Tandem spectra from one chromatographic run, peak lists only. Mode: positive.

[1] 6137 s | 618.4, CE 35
221.2 (10%)  249.2 (11%)  285.4 (9%)  308.3 (9%)  309.4 (32%)  310.4 (26%)  329.3 (11%)  335.3 (15%)  336.5 (26%)  352.2 (14%)  365.2 (15%)  389.4 (11%)  446.2 (9%)  460.4 (12%)  538.4 (47%)  572.1 (9%)  573.1 (14%)  582.7 (20%)  584.9 (14%)  599.9 (55%)  600.5 (100%)  601.2 (22%)

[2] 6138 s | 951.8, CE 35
431.2 (15%)  432.9 (5%)  697.7 (5%)  701.4 (9%)  915.6 (4%)  935.8 (100%)  951.9 (6%)

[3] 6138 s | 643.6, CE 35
301.3 (19%)  308.4 (16%)  313.4 (11%)  333.4 (19%)  335.4 (87%)  336.4 (100%)  337.4 (38%)  411.2 (21%)  425.3 (20%)  490.3 (14%)  535.3 (12%)  563.4 (17%)  567.7 (15%)  577.4 (14%)  585.5 (11%)  590.3 (11%)  601.1 (20%)  601.8 (12%)  608.5 (15%)  609.3 (32%)  626.1 (71%)  627.4 (25%)

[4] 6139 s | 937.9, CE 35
361.2 (8%)  373.5 (5%)  417.2 (60%)  431.1 (18%)  435.1 (9%)  447.1 (6%)  449.0 (7%)  521.3 (4%)  549.3 (5%)  617.4 (7%)  625.5 (100%)  640.8 (4%)  642.2 (19%)  642.8 (25%)  643.4 (5%)  665.9 (8%)  669.4 (6%)  685.0 (8%)  709.2 (7%)  863.9 (21%)  919.9 (7%)  937.9 (10%)

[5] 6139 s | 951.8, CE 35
431.1 (10%)  697.6 (10%)  701.6 (9%)  933.7 (6%)  935.9 (100%)  951.8 (11%)

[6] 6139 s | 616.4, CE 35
191.1 (17%)  221.0 (19%)  225.2 (16%)  263.0 (14%)  301.3 (19%)  325.2 (14%)  336.5 (18%)  337.5 (19%)  352.2 (42%)  407.3 (18%)  430.5 (15%)  526.2 (14%)  535.2 (18%)  538.4 (100%)  545.4 (19%)  558.1 (14%)  569.0 (24%)  569.8 (15%)  582.5 (19%)  599.8 (52%)  600.6 (88%)  601.4 (19%)

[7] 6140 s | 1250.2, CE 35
743.1 (11%)  743.7 (11%)  937.7 (5%)  981.6 (28%)  995.6 (49%)  996.8 (5%)  997.7 (4%)  1013.4 (6%)  1233.8 (100%)  1234.8 (7%)

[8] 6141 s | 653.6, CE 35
187.0 (12%)  191.0 (10%)  201.0 (44%)  204.9 (9%)  215.1 (16%)  219.1 (21%)  229.2 (11%)  233.0 (16%)  242.9 (10%)  327.1 (16%)  333.2 (14%)  341.3 (14%)  351.1 (10%)  355.3 (19%)  369.2 (11%)  371.2 (9%)  383.3 (100%)  389.2 (19%)  401.2 (35%)  406.9 (11%)  634.7 (59%)  635.6 (69%)

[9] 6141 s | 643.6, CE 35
199.3 (8%)  281.4 (15%)  301.0 (10%)  309.5 (9%)  327.3 (8%)  335.4 (100%)  336.5 (63%)  339.0 (11%)  352.8 (9%)  357.0 (10%)  480.0 (9%)  523.3 (22%)  545.5 (11%)  559.4 (11%)  581.2 (27%)  595.0 (15%)  598.9 (10%)  609.1 (16%)  626.4 (63%)  627.5 (28%)  628.3 (20%)  635.3 (9%)

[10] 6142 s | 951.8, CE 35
431.1 (18%)  683.4 (7%)  701.6 (5%)  934.2 (4%)  935.7 (100%)

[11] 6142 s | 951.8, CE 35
319.2 (6%)  431.3 (10%)  432.1 (17%)  432.9 (8%)  434.3 (6%)  435.3 (7%)  453.5 (7%)  489.8 (12%)  541.5 (11%)  583.4 (5%)  622.4 (5%)  687.3 (12%)  699.6 (7%)  709.3 (8%)  823.7 (6%)  867.0 (13%)  893.6 (10%)  916.8 (11%)  917.8 (10%)  935.6 (13%)  937.0 (22%)  937.9 (100%)

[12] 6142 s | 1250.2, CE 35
635.3 (7%)  729.2 (17%)  739.8 (7%)  743.4 (12%)  784.3 (7%)  806.5 (8%)  818.1 (5%)  937.6 (26%)  981.4 (69%)  983.4 (7%)  994.0 (5%)  995.4 (60%)  996.0 (10%)  996.7 (9%)  1013.9 (5%)  1063.4 (16%)  1115.7 (8%)  1178.8 (11%)  1199.3 (5%)  1213.8 (5%)  1230.9 (4%)  1233.8 (100%)

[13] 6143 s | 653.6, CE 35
201.0 (26%)  204.7 (7%)  215.0 (19%)  219.0 (23%)  233.1 (10%)  313.0 (7%)  319.2 (10%)  327.2 (9%)  333.4 (13%)  341.2 (13%)  355.3 (25%)  369.3 (28%)  371.4 (10%)  373.2 (12%)  383.3 (100%)  389.3 (13%)  401.3 (34%)  407.2 (8%)  443.4 (13%)  604.3 (7%)  634.8 (66%)  635.7 (58%)

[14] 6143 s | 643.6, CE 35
187.4 (12%)  267.3 (11%)  287.2 (11%)  327.5 (11%)  335.4 (100%)  336.5 (62%)  337.4 (9%)  371.2 (23%)  379.1 (8%)  391.5 (10%)  437.3 (9%)  467.3 (11%)  522.9 (15%)  561.4 (9%)  574.0 (17%)  577.3 (40%)  585.6 (9%)  599.0 (9%)  608.9 (9%)  609.5 (8%)  626.4 (60%)  627.5 (43%)

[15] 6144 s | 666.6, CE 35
272.1 (13%)  280.5 (16%)  310.1 (36%)  311.4 (13%)  333.4 (17%)  361.6 (14%)  390.5 (14%)  397.8 (28%)  406.6 (13%)  540.7 (13%)  558.1 (17%)  580.5 (14%)  601.5 (39%)  619.3 (68%)  622.4 (49%)  623.2 (18%)  626.6 (12%)  632.7 (21%)  633.3 (36%)  637.5 (35%)  650.5 (100%)  651.5 (59%)

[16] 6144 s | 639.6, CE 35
201.1 (4%)  249.1 (9%)  327.3 (18%)  341.1 (4%)  369.2 (16%)  371.1 (18%)  387.5 (4%)  389.2 (72%)  406.9 (34%)  547.3 (8%)  563.2 (4%)  579.2 (4%)  581.4 (14%)  607.9 (5%)  611.6 (38%)  621.4 (100%)

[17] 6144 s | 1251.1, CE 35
729.4 (6%)  743.3 (19%)  937.8 (13%)  981.6 (23%)  995.7 (68%)  1013.2 (5%)  1233.8 (100%)  1234.7 (6%)  1251.4 (6%)

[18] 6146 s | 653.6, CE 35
201.2 (29%)  204.8 (10%)  215.1 (17%)  218.9 (8%)  229.0 (10%)  285.2 (8%)  299.2 (10%)  313.2 (8%)  319.4 (8%)  323.3 (10%)  327.3 (11%)  333.3 (10%)  341.3 (7%)  355.2 (18%)  369.2 (14%)  371.2 (9%)  383.3 (100%)  389.3 (29%)  401.3 (37%)  407.0 (16%)  634.8 (38%)  635.6 (92%)

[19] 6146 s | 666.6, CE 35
310.2 (50%)  311.3 (18%)  345.1 (17%)  389.3 (41%)  390.4 (19%)  407.0 (21%)  408.2 (22%)  413.4 (15%)  416.5 (17%)  423.1 (23%)  430.0 (17%)  432.6 (24%)  482.3 (31%)  593.4 (53%)  619.2 (44%)  622.5 (44%)  623.4 (19%)  624.5 (17%)  637.6 (15%)  649.8 (50%)  650.6 (100%)  655.9 (15%)

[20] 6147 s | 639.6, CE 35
203.3 (5%)  233.0 (4%)  249.1 (9%)  327.2 (20%)  369.3 (22%)  371.4 (49%)  373.3 (5%)  387.2 (6%)  388.7 (17%)  389.4 (73%)  405.2 (4%)  406.4 (10%)  407.1 (50%)  533.5 (12%)  547.6 (12%)  581.5 (25%)  590.3 (7%)  603.6 (7%)  607.0 (7%)  611.5 (63%)  621.4 (100%)  622.6 (6%)

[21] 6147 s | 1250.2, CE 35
743.5 (12%)  937.8 (7%)  981.6 (25%)  995.6 (51%)  996.5 (4%)  1013.0 (6%)  1233.8 (100%)  1235.1 (8%)

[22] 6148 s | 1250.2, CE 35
502.8 (10%)  606.7 (8%)  685.9 (4%)  729.4 (7%)  743.6 (7%)  829.9 (12%)  865.6 (5%)  917.7 (5%)  937.7 (9%)  973.4 (11%)  981.6 (13%)  995.6 (100%)  996.3 (22%)  997.4 (7%)  1013.9 (5%)  1027.5 (13%)  1057.1 (8%)  1070.8 (8%)  1231.9 (23%)  1233.9 (83%)

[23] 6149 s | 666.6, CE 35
267.1 (19%)  293.1 (12%)  310.4 (50%)  370.8 (12%)  389.4 (24%)  471.2 (12%)  563.4 (13%)  565.5 (24%)  581.3 (21%)  583.3 (26%)  600.9 (18%)  601.5 (33%)  614.3 (13%)  619.5 (62%)  622.6 (28%)  623.3 (20%)  625.7 (19%)  633.3 (35%)  636.9 (25%)  637.5 (23%)  649.6 (50%)  650.7 (100%)

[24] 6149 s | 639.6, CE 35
189.0 (5%)  249.1 (10%)  327.4 (11%)  331.3 (5%)  341.2 (5%)  358.9 (5%)  369.3 (14%)  371.3 (38%)  373.3 (11%)  387.3 (16%)  388.7 (5%)  389.3 (60%)  406.9 (28%)  551.0 (5%)  581.4 (24%)  582.7 (6%)  593.3 (9%)  603.6 (6%)  607.6 (5%)  611.5 (59%)  620.9 (30%)  621.5 (100%)

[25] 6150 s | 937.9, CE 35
321.2 (8%)  341.2 (17%)  355.1 (11%)  417.2 (100%)  418.2 (49%)  431.2 (56%)  432.0 (14%)  449.2 (41%)  458.2 (19%)  459.1 (7%)  510.3 (10%)  521.5 (9%)  531.0 (10%)  625.4 (44%)  626.4 (69%)  642.8 (21%)  644.4 (8%)  668.9 (14%)  685.7 (14%)  686.4 (8%)  807.4 (12%)  864.7 (14%)

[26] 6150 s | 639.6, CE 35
265.3 (7%)  282.3 (100%)  333.3 (15%)  369.3 (7%)  370.2 (7%)  371.3 (22%)  372.3 (17%)  388.7 (9%)  389.4 (21%)  390.4 (11%)  406.9 (23%)  407.9 (11%)  426.5 (6%)  559.3 (6%)  582.5 (6%)  591.6 (17%)  594.7 (73%)  611.5 (21%)  612.7 (35%)  621.5 (23%)  622.4 (56%)  623.4 (6%)

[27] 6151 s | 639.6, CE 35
247.3 (9%)  249.3 (6%)  282.3 (93%)  333.3 (33%)  335.4 (19%)  370.3 (11%)  371.3 (11%)  372.3 (12%)  387.4 (6%)  389.3 (46%)  390.2 (22%)  406.6 (21%)  408.0 (12%)  545.6 (6%)  582.4 (18%)  591.1 (16%)  594.6 (100%)  611.3 (24%)  612.5 (25%)  621.5 (43%)  622.6 (55%)  623.5 (10%)

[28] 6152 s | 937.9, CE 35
399.0 (14%)  417.2 (100%)  418.1 (18%)  429.1 (16%)  430.9 (45%)  432.2 (13%)  433.2 (9%)  435.5 (6%)  458.2 (10%)  568.4 (5%)  625.2 (10%)  626.4 (24%)  643.0 (20%)  644.3 (9%)  685.6 (21%)  686.4 (6%)  724.8 (10%)  851.6 (8%)  865.1 (6%)  880.0 (5%)  892.1 (5%)  920.7 (6%)

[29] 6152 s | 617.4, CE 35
181.1 (5%)  255.0 (5%)  276.3 (7%)  287.3 (8%)  307.5 (12%)  308.9 (30%)  309.5 (30%)  310.4 (10%)  335.4 (40%)  336.6 (9%)  375.7 (5%)  377.3 (6%)  383.2 (9%)  523.7 (6%)  525.5 (18%)  550.5 (7%)  557.6 (13%)  558.5 (7%)  559.2 (5%)  581.4 (8%)  599.3 (100%)  600.6 (13%)

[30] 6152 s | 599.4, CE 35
221.1 (11%)  225.2 (11%)  260.3 (14%)  276.3 (17%)  299.4 (14%)  300.4 (15%)  375.5 (12%)  396.0 (13%)  429.3 (15%)  430.2 (13%)  432.4 (26%)  454.4 (15%)  494.4 (16%)  508.3 (12%)  519.4 (17%)  520.4 (31%)  533.4 (14%)  551.3 (27%)  564.4 (13%)  581.8 (40%)  582.5 (100%)  583.5 (14%)

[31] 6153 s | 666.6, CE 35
245.2 (5%)  251.3 (5%)  309.3 (6%)  311.6 (5%)  335.5 (6%)  379.4 (7%)  463.3 (4%)  550.1 (6%)  579.4 (5%)  585.7 (8%)  592.4 (5%)  599.5 (14%)  603.2 (11%)  607.6 (8%)  617.3 (24%)  630.3 (5%)  631.1 (10%)  634.4 (17%)  635.4 (9%)  647.7 (100%)  648.7 (61%)  649.7 (7%)

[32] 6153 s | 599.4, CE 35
221.2 (13%)  261.2 (12%)  287.3 (9%)  289.3 (8%)  299.2 (16%)  351.2 (11%)  363.2 (11%)  371.3 (8%)  389.2 (7%)  391.2 (14%)  429.4 (34%)  431.2 (35%)  441.4 (8%)  443.2 (11%)  467.2 (8%)  493.4 (12%)  507.3 (20%)  541.5 (13%)  557.6 (7%)  563.4 (8%)  568.1 (7%)  581.3 (100%)

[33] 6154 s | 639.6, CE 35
249.2 (15%)  282.3 (100%)  333.5 (39%)  335.6 (16%)  369.3 (23%)  370.1 (10%)  371.2 (29%)  372.4 (21%)  373.4 (13%)  389.3 (34%)  390.4 (23%)  406.9 (20%)  408.0 (18%)  573.1 (9%)  582.1 (11%)  582.7 (13%)  591.3 (19%)  594.6 (99%)  611.3 (17%)  612.5 (31%)  621.5 (50%)  622.4 (49%)

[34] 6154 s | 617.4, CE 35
305.2 (7%)  307.3 (12%)  309.3 (43%)  310.5 (9%)  335.4 (35%)  336.3 (10%)  341.2 (7%)  375.1 (7%)  389.6 (7%)  444.4 (7%)  447.4 (14%)  485.5 (8%)  525.4 (18%)  532.0 (7%)  557.4 (7%)  559.4 (9%)  563.8 (7%)  568.1 (9%)  572.0 (8%)  581.4 (32%)  598.8 (27%)  599.5 (100%)

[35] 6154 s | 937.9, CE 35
321.2 (19%)  325.1 (10%)  341.2 (14%)  417.2 (100%)  418.2 (46%)  431.0 (94%)  431.8 (20%)  432.5 (9%)  435.2 (20%)  449.2 (12%)  458.1 (9%)  580.4 (13%)  625.5 (8%)  644.1 (13%)  645.8 (10%)  660.4 (8%)  685.6 (33%)  686.5 (19%)  708.2 (15%)  893.4 (12%)  895.4 (11%)  920.7 (9%)

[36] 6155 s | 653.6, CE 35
201.0 (21%)  205.0 (9%)  215.1 (18%)  219.0 (17%)  229.1 (15%)  233.0 (10%)  303.2 (7%)  327.3 (6%)  333.4 (15%)  341.2 (13%)  355.2 (21%)  369.2 (10%)  372.7 (7%)  383.3 (100%)  384.3 (23%)  389.3 (19%)  401.2 (30%)  402.3 (15%)  407.0 (11%)  408.1 (7%)  635.5 (15%)  636.5 (41%)

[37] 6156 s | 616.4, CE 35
205.3 (9%)  245.5 (7%)  253.9 (7%)  255.2 (6%)  265.1 (6%)  309.3 (32%)  325.0 (12%)  333.4 (7%)  335.5 (31%)  336.5 (8%)  342.8 (8%)  375.3 (7%)  453.5 (5%)  525.3 (17%)  527.3 (6%)  557.8 (6%)  559.7 (7%)  568.4 (6%)  571.4 (16%)  581.3 (7%)  585.2 (6%)  599.5 (100%)

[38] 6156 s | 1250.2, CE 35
493.3 (7%)  729.7 (8%)  743.4 (15%)  975.6 (8%)  981.6 (10%)  995.6 (19%)  998.3 (6%)  998.9 (6%)  1013.8 (7%)  1047.3 (7%)  1122.7 (7%)  1213.7 (4%)  1232.1 (7%)  1234.0 (100%)

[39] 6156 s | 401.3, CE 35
119.1 (7%)  132.9 (51%)  142.8 (7%)  151.0 (100%)  168.9 (7%)  187.0 (15%)  193.2 (8%)  201.1 (10%)  208.9 (19%)  220.9 (10%)  233.2 (11%)  253.2 (10%)  298.6 (9%)  319.1 (9%)  343.2 (12%)  345.3 (14%)  355.3 (10%)  359.1 (16%)  365.2 (8%)  370.2 (7%)  383.3 (98%)  384.2 (6%)

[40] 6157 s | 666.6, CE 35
419.3 (6%)  453.8 (5%)  599.4 (9%)  610.3 (9%)  617.4 (7%)  631.2 (6%)  634.0 (5%)  634.7 (6%)  635.3 (5%)  647.6 (98%)  648.7 (100%)

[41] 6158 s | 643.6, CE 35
206.9 (5%)  301.2 (9%)  308.5 (6%)  309.2 (6%)  327.3 (8%)  335.3 (100%)  336.5 (43%)  371.0 (4%)  371.8 (9%)  397.4 (4%)  421.1 (5%)  495.3 (6%)  555.3 (5%)  569.3 (6%)  573.1 (18%)  576.5 (7%)  586.3 (4%)  594.1 (13%)  597.6 (6%)  625.5 (22%)  626.9 (6%)  628.7 (5%)

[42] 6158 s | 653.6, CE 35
187.1 (12%)  200.9 (25%)  214.9 (17%)  219.0 (11%)  229.1 (16%)  233.1 (15%)  257.0 (8%)  333.1 (14%)  341.2 (8%)  355.1 (24%)  356.1 (11%)  369.2 (15%)  373.3 (12%)  383.3 (100%)  384.3 (33%)  389.3 (19%)  401.3 (35%)  402.3 (15%)  605.0 (11%)  623.2 (12%)  635.6 (29%)  636.5 (26%)

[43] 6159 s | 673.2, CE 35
261.0 (12%)  309.5 (15%)  379.3 (18%)  407.3 (15%)  408.9 (13%)  459.3 (54%)  489.6 (16%)  513.5 (14%)  541.3 (24%)  551.2 (13%)  586.8 (12%)  605.3 (43%)  623.2 (19%)  627.6 (16%)  636.8 (19%)  640.3 (17%)  641.2 (27%)  645.7 (18%)  654.5 (100%)  655.3 (88%)  656.1 (15%)  656.8 (15%)

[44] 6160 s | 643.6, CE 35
301.2 (18%)  308.6 (6%)  327.2 (8%)  335.4 (100%)  336.5 (40%)  337.5 (5%)  527.3 (6%)  573.0 (5%)  576.2 (8%)  625.4 (21%)  626.4 (9%)

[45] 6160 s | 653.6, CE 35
187.0 (12%)  190.7 (9%)  201.0 (37%)  215.0 (19%)  219.1 (12%)  229.0 (13%)  257.0 (13%)  333.4 (18%)  341.3 (14%)  355.2 (23%)  359.1 (11%)  369.2 (15%)  371.2 (9%)  383.3 (100%)  384.4 (37%)  389.4 (23%)  401.2 (23%)  406.8 (15%)  605.5 (23%)  635.8 (40%)  636.6 (43%)  637.8 (10%)

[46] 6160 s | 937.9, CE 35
396.1 (4%)  407.3 (5%)  417.0 (100%)  431.1 (58%)  433.4 (10%)  435.2 (13%)  449.0 (8%)  451.2 (6%)  458.1 (6%)  529.3 (4%)  573.4 (9%)  625.6 (16%)  685.4 (17%)  728.9 (4%)  741.6 (5%)  805.6 (17%)  851.4 (5%)  852.8 (8%)  864.1 (11%)  896.6 (6%)  909.9 (5%)  937.7 (28%)

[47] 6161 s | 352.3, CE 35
317.3 (6%)  334.4 (11%)  335.3 (100%)

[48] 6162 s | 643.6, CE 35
204.9 (5%)  221.3 (4%)  284.4 (4%)  301.2 (19%)  308.4 (11%)  327.4 (12%)  334.1 (4%)  335.3 (100%)  336.4 (30%)  337.5 (6%)  372.2 (5%)  419.4 (6%)  527.0 (8%)  573.0 (14%)  584.9 (6%)  611.3 (6%)  625.4 (20%)  626.4 (4%)

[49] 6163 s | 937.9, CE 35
287.4 (4%)  333.3 (4%)  417.2 (100%)  431.0 (47%)  433.1 (17%)  435.3 (48%)  449.0 (25%)  451.3 (6%)  458.3 (12%)  652.6 (4%)  665.8 (7%)  668.9 (6%)  685.5 (22%)  724.4 (5%)  729.4 (8%)  771.4 (4%)  786.8 (4%)  863.2 (8%)  875.7 (8%)  883.9 (5%)  919.9 (8%)  937.9 (25%)

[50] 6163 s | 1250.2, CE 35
743.4 (14%)  981.5 (22%)  995.6 (53%)  1233.9 (100%)

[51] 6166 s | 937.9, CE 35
311.5 (4%)  411.3 (5%)  417.2 (100%)  431.0 (53%)  433.2 (5%)  435.4 (11%)  449.0 (11%)  477.4 (8%)  565.2 (4%)  617.5 (5%)  625.4 (10%)  669.4 (4%)  673.3 (4%)  685.6 (24%)  709.5 (4%)  750.7 (7%)  776.8 (10%)  826.6 (9%)  870.5 (4%)  891.2 (8%)  919.5 (26%)  938.1 (12%)

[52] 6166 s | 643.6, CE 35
234.9 (16%)  301.3 (24%)  335.4 (100%)  336.4 (70%)  337.5 (53%)  364.1 (12%)  371.3 (13%)  514.5 (15%)  519.5 (17%)  523.3 (12%)  563.4 (14%)  573.7 (14%)  577.1 (13%)  577.7 (15%)  582.9 (13%)  595.2 (21%)  598.8 (17%)  601.4 (14%)  609.4 (13%)  626.0 (38%)  626.7 (22%)  627.6 (16%)

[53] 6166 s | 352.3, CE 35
317.2 (8%)  334.6 (14%)  335.3 (100%)

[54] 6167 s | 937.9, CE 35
342.1 (14%)  354.9 (10%)  370.7 (17%)  395.4 (13%)  417.0 (89%)  418.2 (100%)  419.1 (22%)  431.1 (58%)  432.1 (20%)  433.3 (20%)  434.9 (17%)  449.3 (10%)  451.9 (18%)  609.7 (14%)  670.4 (19%)  685.5 (16%)  686.6 (10%)  793.4 (10%)  873.3 (13%)  880.9 (13%)  893.6 (27%)  903.7 (14%)

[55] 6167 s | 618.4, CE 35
207.0 (4%)  225.1 (4%)  301.2 (6%)  309.4 (8%)  310.5 (4%)  327.1 (8%)  335.4 (5%)  339.3 (7%)  345.1 (5%)  346.4 (5%)  352.3 (25%)  365.5 (8%)  371.3 (4%)  472.3 (14%)  525.3 (6%)  526.4 (5%)  530.3 (5%)  538.3 (34%)  569.2 (9%)  582.2 (7%)  600.3 (100%)  601.4 (7%)

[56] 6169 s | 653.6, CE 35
187.1 (8%)  201.0 (29%)  215.1 (15%)  219.0 (12%)  229.1 (11%)  233.1 (9%)  243.0 (8%)  257.1 (9%)  285.1 (8%)  313.1 (8%)  327.2 (11%)  341.2 (9%)  355.2 (15%)  369.3 (19%)  371.3 (14%)  373.1 (9%)  383.3 (100%)  389.3 (23%)  401.4 (20%)  406.8 (9%)  634.6 (41%)  635.7 (46%)

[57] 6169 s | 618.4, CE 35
208.0 (5%)  220.9 (14%)  225.3 (6%)  285.1 (6%)  287.3 (8%)  299.3 (6%)  301.3 (6%)  325.2 (6%)  327.3 (7%)  336.4 (6%)  352.3 (34%)  356.6 (5%)  365.2 (7%)  445.4 (6%)  472.3 (9%)  526.5 (8%)  527.2 (8%)  538.5 (54%)  569.2 (11%)  582.5 (19%)  599.7 (21%)  600.5 (100%)

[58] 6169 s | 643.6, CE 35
213.4 (10%)  225.0 (13%)  243.2 (11%)  255.2 (11%)  308.6 (7%)  309.7 (10%)  327.5 (10%)  328.7 (8%)  335.5 (92%)  336.5 (100%)  337.5 (17%)  455.9 (11%)  521.1 (11%)  545.2 (16%)  577.3 (9%)  582.4 (8%)  595.3 (26%)  608.5 (23%)  623.9 (9%)  625.7 (29%)  626.5 (31%)  627.6 (19%)

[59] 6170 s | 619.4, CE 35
311.0 (5%)  352.3 (13%)  353.2 (12%)  356.5 (4%)  389.2 (4%)  527.4 (5%)  539.0 (8%)  539.7 (20%)  559.2 (6%)  561.5 (6%)  568.7 (5%)  573.4 (4%)  583.5 (13%)  600.6 (15%)  601.3 (100%)  602.3 (4%)

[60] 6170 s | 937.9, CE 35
325.0 (18%)  341.1 (55%)  355.2 (38%)  387.3 (27%)  417.2 (100%)  418.2 (100%)  419.3 (46%)  429.0 (30%)  431.0 (67%)  432.1 (72%)  433.3 (21%)  435.0 (51%)  436.4 (40%)  445.1 (23%)  449.3 (46%)  483.3 (28%)  504.1 (28%)  686.3 (79%)  687.6 (52%)  710.4 (27%)  879.2 (39%)  880.0 (44%)

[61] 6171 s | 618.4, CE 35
221.2 (12%)  234.4 (6%)  285.2 (4%)  298.8 (5%)  311.4 (5%)  325.4 (4%)  327.3 (4%)  337.3 (5%)  352.3 (17%)  432.2 (5%)  472.4 (6%)  525.5 (5%)  526.5 (16%)  538.5 (43%)  559.5 (7%)  582.4 (11%)  599.6 (26%)  600.4 (100%)  603.4 (5%)

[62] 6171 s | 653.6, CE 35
187.1 (11%)  191.0 (11%)  200.9 (22%)  204.9 (8%)  215.1 (16%)  219.0 (13%)  233.2 (13%)  270.9 (9%)  313.3 (9%)  333.4 (12%)  351.1 (11%)  355.3 (16%)  369.2 (20%)  371.2 (10%)  382.7 (10%)  383.4 (100%)  389.3 (32%)  401.2 (44%)  406.6 (10%)  603.5 (10%)  634.8 (49%)  635.7 (53%)

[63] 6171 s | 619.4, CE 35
221.0 (4%)  223.0 (6%)  264.4 (4%)  287.2 (4%)  299.3 (4%)  300.3 (6%)  327.6 (5%)  352.3 (7%)  353.3 (12%)  392.3 (4%)  430.4 (5%)  527.5 (4%)  539.3 (42%)  545.4 (4%)  561.6 (6%)  565.4 (6%)  583.4 (19%)  600.6 (19%)  601.5 (100%)

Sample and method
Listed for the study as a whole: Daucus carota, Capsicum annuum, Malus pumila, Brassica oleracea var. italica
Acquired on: LTQ-FT (Thermo Fisher Scientific)
This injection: organism: Capsicum annuum; isolate: KDRI2022_SE62_KP009; tissue: fruit
Study: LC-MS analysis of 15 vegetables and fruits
